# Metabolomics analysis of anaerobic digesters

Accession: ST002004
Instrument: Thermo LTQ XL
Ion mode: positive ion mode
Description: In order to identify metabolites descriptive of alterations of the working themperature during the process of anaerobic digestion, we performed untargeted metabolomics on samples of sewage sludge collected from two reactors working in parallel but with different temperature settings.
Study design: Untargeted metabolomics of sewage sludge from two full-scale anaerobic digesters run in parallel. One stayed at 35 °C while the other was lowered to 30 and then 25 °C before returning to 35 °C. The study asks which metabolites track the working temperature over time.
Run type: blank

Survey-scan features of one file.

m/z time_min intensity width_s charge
104.107 21.63 1.4e4 28 -
391.224 21.63 1.1e4 45 -
105.042 21.63 1.0e4 33 -
146.094 21.63 1.0e4 25 -
268.083 21.63 4.8e3 9 -
95.060 21.64 6.6e3 15 -
144.982 21.64 6.6e3 19 -
114.892 21.66 1.2e4 14 -
316.985 21.66 9.9e3 28 -
199.180 21.66 7.5e3 24 -
285.973 21.66 6.9e3 48 -
59.073 21.66 6.7e3 14 -
122.964 21.66 6.5e3 12 -
98.975 21.66 6.3e3 20 -
204.016 21.67 7.9e3 20 -
124.086 21.67 6.8e3 15 -
131.162 21.67 5.7e3 18 -
324.076 21.69 1.3e4 14 -
214.084 21.69 7.9e3 9 -
330.337 21.69 7.1e3 19 -
140.001 21.70 1.3e5 35 -
289.113 21.70 1.7e4 25 -
222.005 21.70 1.0e4 45 -
193.143 21.70 9.2e3 16 -
286.120 21.73 3.9e4 18 -
324.062 21.73 9.0e3 11 -
139.914 21.73 7.1e3 22 -
286.106 21.75 3.2e4 26 -
286.129 21.75 1.3e4 14 -
140.001 21.76 1.5e5 16 -
117.113 21.76 2.1e4 26 -
194.579 21.76 7.2e3 66 -
177.142 21.76 5.6e3 7 -
288.121 21.78 5.8e3 6 -
64.015 21.79 2.2e5 9 -
326.067 21.79 4.6e4 23 -
268.097 21.81 2.9e4 7 -
95.060 21.81 7.9e3 7 -
306.264 21.81 7.3e3 5 -
102.074 21.81 6.1e3 7 -
